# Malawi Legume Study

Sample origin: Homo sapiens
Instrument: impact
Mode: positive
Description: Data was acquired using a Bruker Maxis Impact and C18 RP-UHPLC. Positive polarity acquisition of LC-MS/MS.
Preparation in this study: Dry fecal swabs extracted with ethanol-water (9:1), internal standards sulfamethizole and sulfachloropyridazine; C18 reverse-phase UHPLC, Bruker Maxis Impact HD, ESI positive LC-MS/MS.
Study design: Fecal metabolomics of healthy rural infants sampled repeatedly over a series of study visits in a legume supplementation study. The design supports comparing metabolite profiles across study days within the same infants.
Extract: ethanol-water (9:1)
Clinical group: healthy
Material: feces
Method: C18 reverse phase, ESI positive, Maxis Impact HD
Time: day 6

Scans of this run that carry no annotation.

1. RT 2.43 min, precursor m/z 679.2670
**tall (50-100%)** 337.1015	365.1346
**medium (10-50%)** 366.1407
**short (0-10%)** 219.0379	247.0960	318.7997	338.0995	359.0218	365.0762	369.0026

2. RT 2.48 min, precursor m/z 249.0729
**tall (50-100%)** 249.0712
**medium (10-50%)** 210.1153	239.1390
**short (0-10%)** 84.0435	150.0646	170.0335	187.0264	191.0804	209.0532	237.0561

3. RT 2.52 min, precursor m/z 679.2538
**tall (50-100%)** 365.1353
**medium (10-50%)** 337.1035	366.1425
**short (0-10%)** 338.1002	364.1852	481.0102

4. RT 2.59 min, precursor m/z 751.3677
**tall (50-100%)** 204.0857	366.1392
**medium (10-50%)** 126.0544	138.0559	168.0669	171.1137	186.0725	545.2928
**short (0-10%)** 181.0975	367.1428

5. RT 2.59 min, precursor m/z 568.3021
**tall (50-100%)** 147.0435	568.3013
**medium (10-50%)** 84.0514	149.0625	161.1146	169.1374	276.2087	422.2632	471.6985	508.5744

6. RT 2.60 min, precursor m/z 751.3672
**tall (50-100%)** 138.0539	204.0864	366.1404
**medium (10-50%)** 168.0637	186.0725	199.1082	294.1834	367.1365	545.2910	670.3514

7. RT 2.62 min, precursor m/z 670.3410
**tall (50-100%)** 204.0854
**medium (10-50%)** 126.0512	127.0568	138.0541	144.0617	181.1002	186.0816	204.0388	205.0917	622.0350

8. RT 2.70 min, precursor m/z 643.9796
**tall (50-100%)** 149.0607	300.9780	325.1612	347.0707	460.2023	471.9037	542.1249	602.0253	603.0343	641.0180

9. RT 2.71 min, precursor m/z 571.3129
**tall (50-100%)** 569.3169	571.3127
**medium (10-50%)** 206.1124	342.2223	353.1863	360.2216	405.2536	423.2635	425.2452	442.2709

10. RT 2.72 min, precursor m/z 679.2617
**tall (50-100%)** 365.1341
**medium (10-50%)** 337.1034	338.1086	366.1388
**short (0-10%)** 162.0582	296.0663	338.0728	379.1026	622.0254

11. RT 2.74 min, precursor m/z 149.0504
**tall (50-100%)** 105.0330
**medium (10-50%)** 106.0356
**short (0-10%)** 95.0489	128.0369	130.0473	132.0048	139.0011	141.0198

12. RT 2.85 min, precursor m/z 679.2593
**tall (50-100%)** 337.1038	365.1349
**medium (10-50%)** 338.1110	366.1411
**short (0-10%)** 243.0919	365.0389	377.1125	379.0265	561.4637	676.3989

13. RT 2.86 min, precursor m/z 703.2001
**tall (50-100%)** 162.0552	703.2061
**medium (10-50%)** 146.0573	163.0593	190.0522	298.0647	316.0843	334.0926	352.1014	644.0182

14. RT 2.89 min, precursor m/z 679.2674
**tall (50-100%)** 337.1048	365.1350
**medium (10-50%)** 338.1088	366.1390
**short (0-10%)** 204.0824	361.1278	365.0706	374.0951	531.5402	565.1064

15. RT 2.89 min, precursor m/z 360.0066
**tall (50-100%)** 163.0741
**medium (10-50%)** 105.0333	137.1329	336.0397
**short (0-10%)** 173.0856	201.1211	236.0210	317.1219	321.1660	345.0493

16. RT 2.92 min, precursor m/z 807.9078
**tall (50-100%)** 366.1409
**medium (10-50%)** 126.0547	138.0548	144.0647	168.0678	204.0865	401.1055	527.2877	645.8574	658.3809

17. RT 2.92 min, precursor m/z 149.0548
**tall (50-100%)** 149.0588
**medium (10-50%)** 105.0342
**short (0-10%)** 83.0361	104.0080	122.0232	126.9976	132.0052

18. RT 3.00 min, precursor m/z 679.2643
**tall (50-100%)** 365.1361
**medium (10-50%)** 337.1042	366.1405
**short (0-10%)** 338.0994	367.1396

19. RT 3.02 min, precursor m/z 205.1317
**tall (50-100%)** 205.1301
**medium (10-50%)** 105.0316	197.0110
**short (0-10%)** 86.9950	109.0289	118.0780	123.0780	145.0652	169.0850	171.0640

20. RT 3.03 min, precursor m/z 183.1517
**tall (50-100%)** 156.1383	183.1492
**medium (10-50%)** 113.9605	128.0572	159.9678	161.1003
**short (0-10%)** 96.0853	120.9798	143.0859	179.1174

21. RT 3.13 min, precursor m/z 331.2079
**tall (50-100%)** 149.0587	331.2082
**short (0-10%)** 105.0330	150.0626	329.1970

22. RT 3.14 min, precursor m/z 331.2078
**tall (50-100%)** 149.0586	331.2076
**short (0-10%)** 105.0349	150.0630	329.1948

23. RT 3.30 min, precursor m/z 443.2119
**tall (50-100%)** 177.0546	267.1701
**medium (10-50%)** 117.0333	145.0282	149.0607	170.8611	178.0593	268.1808
**short (0-10%)** 86.0985	275.0983

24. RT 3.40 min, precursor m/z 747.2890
**tall (50-100%)** 433.1713
**medium (10-50%)** 144.0930	434.1769	551.0076
**short (0-10%)** 173.1117	283.0654	433.0697	433.1120	434.1353	449.5338

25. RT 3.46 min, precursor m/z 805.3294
**tall (50-100%)** 463.1840
**medium (10-50%)** 125.0308	171.0817	333.1355	385.1902	464.1400	464.1851	507.0777	684.1852
**short (0-10%)** 659.9207

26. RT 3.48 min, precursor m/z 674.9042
**tall (50-100%)** 365.1324
**medium (10-50%)** 159.0917	337.1083	338.1096
**short (0-10%)** 137.0598	188.1058	237.0704	366.1443	622.0106	674.9099

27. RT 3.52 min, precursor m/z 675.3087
**tall (50-100%)** 365.1349
**medium (10-50%)** 337.1009	366.1437
**short (0-10%)** 83.0468	159.0866	197.0781	235.9987	263.0527	338.1060	557.8304

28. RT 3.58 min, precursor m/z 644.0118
**tall (50-100%)** 644.0149
**medium (10-50%)** 281.2336	337.1098	456.2266	525.8256	563.3711	602.0259	642.3263
**short (0-10%)** 150.0667	478.6839

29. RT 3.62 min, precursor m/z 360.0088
**tall (50-100%)** 163.0737
**medium (10-50%)** 163.0560	164.0814	193.0685	255.2409	309.9308
**short (0-10%)** 135.0409	183.0987	219.0611	339.1100

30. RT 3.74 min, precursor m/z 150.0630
**tall (50-100%)** 105.0338	150.0639
**medium (10-50%)** 86.0029	104.0127	105.8912	128.0213	132.0739	132.9899	140.0274	144.9959
